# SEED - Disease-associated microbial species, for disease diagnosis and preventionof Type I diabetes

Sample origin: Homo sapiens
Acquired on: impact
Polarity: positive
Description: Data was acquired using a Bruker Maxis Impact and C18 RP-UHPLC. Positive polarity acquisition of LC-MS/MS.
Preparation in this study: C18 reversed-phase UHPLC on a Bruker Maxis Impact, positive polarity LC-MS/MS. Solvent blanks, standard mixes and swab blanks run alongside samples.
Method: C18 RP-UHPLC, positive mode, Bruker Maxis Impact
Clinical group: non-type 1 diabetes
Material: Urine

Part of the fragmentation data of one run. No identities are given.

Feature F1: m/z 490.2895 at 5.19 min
[95.0836=13,107.0823=8,109.0985=10,121.0975=22,131.0809=11,135.0740=12,135.1124=20,141.0140=22,145.0979=12,147.1127=11,149.0922=31,149.1283=11,163.1084=14,167.1000=18,181.1167=15,195.1324=16,209.1482=9,243.2034=16,261.2143=23,277.2093=9,279.2258=100,280.2286=26]

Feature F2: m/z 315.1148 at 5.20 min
[98.9844=6,105.0317=32,133.0962=9,149.0558=100,150.0601=10,158.9234=11,204.9256=8,214.9126=5,232.9221=8,250.9331=16]

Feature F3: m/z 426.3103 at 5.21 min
[107.0818=6,121.0978=6,147.1100=6,161.1294=7,213.1596=15,214.1584=5,225.1788=6,227.1715=6,245.1469=8,250.9362=5,255.2034=7,261.1737=5,355.2542=100,356.2569=19,373.2617=14]

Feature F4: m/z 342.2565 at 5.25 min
[85.0270=100,86.0306=6,95.0834=4,105.0308=10,107.0824=4,109.1006=5,121.0962=7,133.0977=4,135.1144=3,144.0971=17,149.0959=4,157.0470=5,163.0714=7,163.1432=11,181.1550=3,199.1624=5,283.1820=21,342.2581=41]

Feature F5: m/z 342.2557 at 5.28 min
[82.0693=4,85.0266=100,93.0654=4,95.0824=4,105.0303=11,109.0984=5,121.0980=4,135.1141=6,144.0997=12,163.0708=9,163.1450=7,181.1556=6,283.1825=23,342.2548=36]

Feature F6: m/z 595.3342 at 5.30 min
[124.0732=4,126.0892=2,180.0970=100,181.1003=12,303.1630=37,304.1650=8,305.1779=4,345.1726=3,470.2531=7]

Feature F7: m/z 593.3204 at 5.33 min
[124.0722=5,180.0971=100,181.1005=10,303.1628=49,304.1657=10,305.1751=3,343.1570=7,344.1631=5,468.2374=5,470.2584=3]

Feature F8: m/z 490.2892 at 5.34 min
[95.0829=10,107.0819=15,109.0982=15,121.0967=22,123.1152=13,131.0822=20,135.1130=16,141.0143=17,145.0976=12,149.0916=36,159.1129=11,162.1071=12,163.1084=13,167.1028=36,181.1182=18,195.1308=13,219.2029=11,243.2063=21,261.2145=28,262.2159=10,279.2254=100,280.2300=22]

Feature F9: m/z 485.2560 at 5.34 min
[103.0365=3,149.0927=2,162.1076=100,163.1118=12,307.2182=13,308.2190=2,324.1547=4,342.1674=4,426.1867=15,427.1843=3]

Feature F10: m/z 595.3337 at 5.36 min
[124.0717=3,126.0880=2,180.0971=100,181.1002=10,303.1627=25,304.1656=5,305.1779=5,343.1555=2,344.1629=2,468.2383=2,470.2525=3]

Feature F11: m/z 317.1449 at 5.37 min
[84.9570=6,105.0310=33,120.0759=12,124.0734=7,149.0562=100,150.0585=7,152.9705=6,158.9227=8,177.0213=5,180.0966=57,194.9426=8,204.0248=8,204.9268=7,206.0442=11,216.9470=7,222.0362=10,224.0545=17,240.0461=18,250.9319=7,258.0552=12]

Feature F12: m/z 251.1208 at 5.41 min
[119.0266=5,121.0227=7,129.0106=4,135.0399=38,136.0424=5,139.0352=51,147.0235=5,153.0504=58,154.0553=10,163.0691=4,209.1116=100,210.1145=17]

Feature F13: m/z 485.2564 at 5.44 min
[103.0360=3,162.1082=100,163.1115=10,324.1551=4,342.1636=4,426.1840=11,427.1844=4]

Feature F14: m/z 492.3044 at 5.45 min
[109.0990=15,111.1136=18,119.0822=13,121.0985=15,133.0981=21,135.1117=15,137.0918=14,141.0144=94,147.1128=17,149.1297=15,151.1074=17,159.0262=23,161.1267=21,165.1232=15,179.1737=19,193.1557=13,245.2206=95,246.2223=18,263.1955=12,263.2292=100,264.2323=15,281.2409=26]

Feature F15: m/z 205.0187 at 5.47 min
[84.9581=100,98.9839=36,102.9688=7,116.9932=25,120.9780=5,135.0042=11,144.9878=21,153.0162=7,162.9987=13,174.9756=3,181.0102=10,183.0331=3]

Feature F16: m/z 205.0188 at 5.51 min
[84.9582=100,98.9840=58,102.9664=22,116.9936=27,135.0045=24,144.9887=29,153.0157=5,162.9979=27,174.9795=6,181.0104=12]

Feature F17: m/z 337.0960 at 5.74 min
[158.9231=28,176.9327=31,186.9183=24,194.9434=15,204.9262=20,214.9120=43,222.9388=22,232.9219=72,250.9326=100,258.9530=11,268.9402=15,276.9583=5,337.0957=54]

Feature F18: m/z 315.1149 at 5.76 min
[84.9557=7,105.0306=21,149.0556=100,150.0625=6,158.9232=14,159.0126=5,186.9131=7,194.9437=11,204.9305=9,214.9139=7,222.9390=8,232.9224=10,250.9340=12]

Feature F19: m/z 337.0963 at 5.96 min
[84.9583=4,140.9147=4,158.9246=15,176.9338=13,186.9191=7,194.9432=9,204.9271=7,212.9545=3,214.9132=17,222.9369=9,232.9225=24,240.9481=3,250.9322=45,258.9545=5,275.1518=3,337.0965=100]

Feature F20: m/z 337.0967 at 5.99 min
[84.9585=7,158.9227=14,176.9333=13,186.9188=7,194.9448=11,198.9951=2,204.9264=7,212.9593=3,214.9120=19,222.9359=7,232.9219=20,233.9637=3,250.9324=36,254.9255=3,258.9571=7,268.9383=6,276.9669=3,292.9566=2,337.0972=100]

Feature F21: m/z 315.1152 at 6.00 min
[84.9584=3,105.0310=33,140.9150=3,149.0557=100,150.0570=7,158.9235=7,186.9199=4,194.9448=4,204.9265=4,214.9118=6,250.9341=15,260.9514=3]

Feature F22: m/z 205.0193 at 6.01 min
[84.9581=100,98.9839=49,102.9685=15,116.9941=32,120.9770=6,135.0042=20,144.9884=23,153.0141=8,162.9968=15,181.0075=5]

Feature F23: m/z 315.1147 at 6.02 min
[105.0318=40,149.0564=100,158.9231=10,176.9336=7,204.9287=4,214.9126=4,232.9204=6,250.9289=19,260.9482=4]

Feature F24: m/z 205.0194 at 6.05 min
[84.9582=100,98.9844=54,102.9671=14,116.9938=28,120.9780=8,135.0051=20,144.9874=26,153.0132=16,162.9964=19,181.0095=5]

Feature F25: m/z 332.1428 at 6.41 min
[84.9583=5,105.0320=26,149.0562=100,150.0601=10,158.9233=8,176.9361=5,186.9173=5,194.9467=4,204.9301=5,214.9125=16,222.9354=11,232.9218=17,250.9317=30,268.9409=5]

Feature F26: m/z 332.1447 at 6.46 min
[84.9590=5,105.0307=18,149.0559=100,150.0567=9,158.9248=10,176.9349=9,186.9155=7,194.9447=7,204.9273=7,214.9114=10,222.9372=5,232.9244=10,250.9316=20,268.9409=5,288.9225=3]

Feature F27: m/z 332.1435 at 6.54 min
[84.9586=7,105.0306=24,149.0558=100,150.0604=6,158.9246=5,186.9183=11,204.9276=6,214.9125=15,222.9375=9,232.9233=16,250.9330=31]

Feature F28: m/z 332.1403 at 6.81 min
[105.0315=27,149.0555=100,150.0600=5,158.9238=11,186.9176=6,204.9296=4,214.9103=7,222.9404=5,232.9227=11,250.9326=21,266.9041=3]

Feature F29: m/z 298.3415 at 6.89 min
[156.1729=2,158.1875=15,158.9231=1,159.1919=2,184.2012=1,186.2175=15,214.9127=1,250.9333=2,298.3407=100]

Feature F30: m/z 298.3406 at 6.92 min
[156.1720=2,158.1869=13,158.9213=1,159.1908=2,184.2025=1,186.2175=15,187.2210=2,214.9138=1,232.9236=1,298.3409=100]

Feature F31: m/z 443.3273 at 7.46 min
[352.8713=4,441.3105=16,443.3260=100]

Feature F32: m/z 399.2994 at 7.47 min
[337.0945=16,397.2847=15,399.3010=100]

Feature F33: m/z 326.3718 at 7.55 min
[184.2024=1,186.2183=18,187.2219=2,326.3721=100]

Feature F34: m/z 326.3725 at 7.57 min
[184.2025=2,186.2179=19,187.2208=2,326.3725=100]

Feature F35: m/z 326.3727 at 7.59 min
[184.2027=2,186.2179=22,187.2208=3,326.3727=100]

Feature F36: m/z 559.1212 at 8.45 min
[90.9769=5,240.9120=6,380.8207=8,559.1248=100]

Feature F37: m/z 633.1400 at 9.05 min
[158.9639=4,226.9464=10,337.1004=100,338.1051=17,633.1426=29]

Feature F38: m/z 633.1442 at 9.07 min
[90.9746=3,158.9621=4,226.9463=13,322.8621=3,337.0998=100,338.1026=13,339.1071=4,520.7736=3,633.1426=39]

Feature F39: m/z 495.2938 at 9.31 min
[90.9756=18,158.9622=14,226.9476=17,360.8475=3,495.2945=100]

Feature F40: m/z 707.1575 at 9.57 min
[226.9471=8,390.8548=7,644.0105=5,707.1615=100]

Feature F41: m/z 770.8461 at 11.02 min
[90.9755=5,158.9631=16,226.9502=100,227.9509=4,228.9549=2,256.9585=2,265.9619=6,294.9398=8,362.9238=22,430.9102=11,431.9045=3,498.8968=3]

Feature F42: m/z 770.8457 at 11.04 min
[90.9782=3,149.0158=2,158.9625=13,226.9500=100,227.9516=3,256.9571=3,294.9380=9,299.0050=2,362.9251=23,363.9306=4,430.9142=14,498.8938=3]

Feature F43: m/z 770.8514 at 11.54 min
[90.9767=6,158.9633=17,226.9507=100,227.9522=4,265.9610=3,294.9388=11,362.9265=23,363.9301=2,430.9128=15,498.9023=5]

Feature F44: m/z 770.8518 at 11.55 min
[90.9768=8,120.9877=3,158.9636=21,226.9501=100,227.9544=3,228.9554=2,256.9598=4,265.9612=3,294.9387=9,295.9722=3,362.9258=27,363.9297=3,430.9127=17,498.8964=3]

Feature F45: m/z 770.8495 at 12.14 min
[90.9768=6,158.9642=24,226.9510=100,227.9526=4,228.9562=2,294.9384=12,362.9268=26,430.9141=15]

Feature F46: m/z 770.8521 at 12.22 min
[90.9768=4,158.9637=18,226.9512=100,227.9543=4,288.9226=2,294.9380=4,362.9262=20,363.9315=2,430.9138=13]

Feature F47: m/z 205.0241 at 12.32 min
[81.9618=3,84.9599=100,98.9869=57,101.9867=2,102.9699=15,116.9739=4,116.9971=26,120.9805=6,133.9695=2,135.0070=18,135.9780=2,138.9884=2,144.9917=23,153.0186=9,163.0027=21,181.0118=10]

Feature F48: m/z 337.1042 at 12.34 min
[84.9602=15,102.9718=3,140.9170=8,158.9271=39,170.9281=6,176.9378=36,186.9231=22,194.9493=17,204.9321=19,214.9178=57,222.9422=23,232.9277=67,233.9352=3,236.9165=3,250.9377=100,251.9391=4,252.9408=3,254.9310=4,258.9585=4,268.9506=12,292.9592=3,337.1034=23]

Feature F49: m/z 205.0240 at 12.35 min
[81.9619=3,84.9355=3,84.9602=100,98.9864=62,102.9696=18,116.9970=34,120.9807=5,134.9839=4,135.0077=23,138.9894=3,144.9915=38,153.0164=9,163.0026=32,174.9842=3,181.0119=8]

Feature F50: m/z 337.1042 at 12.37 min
[84.9599=10,102.9698=3,140.9155=4,158.9272=40,170.9265=6,176.9369=27,186.9221=21,194.9481=16,204.9316=16,214.9170=42,222.9430=22,232.9271=62,233.9663=3,234.9343=3,240.9529=4,250.9378=100,251.9388=6,252.9405=4,258.9622=8,264.9679=4,268.9470=12,337.1036=20]
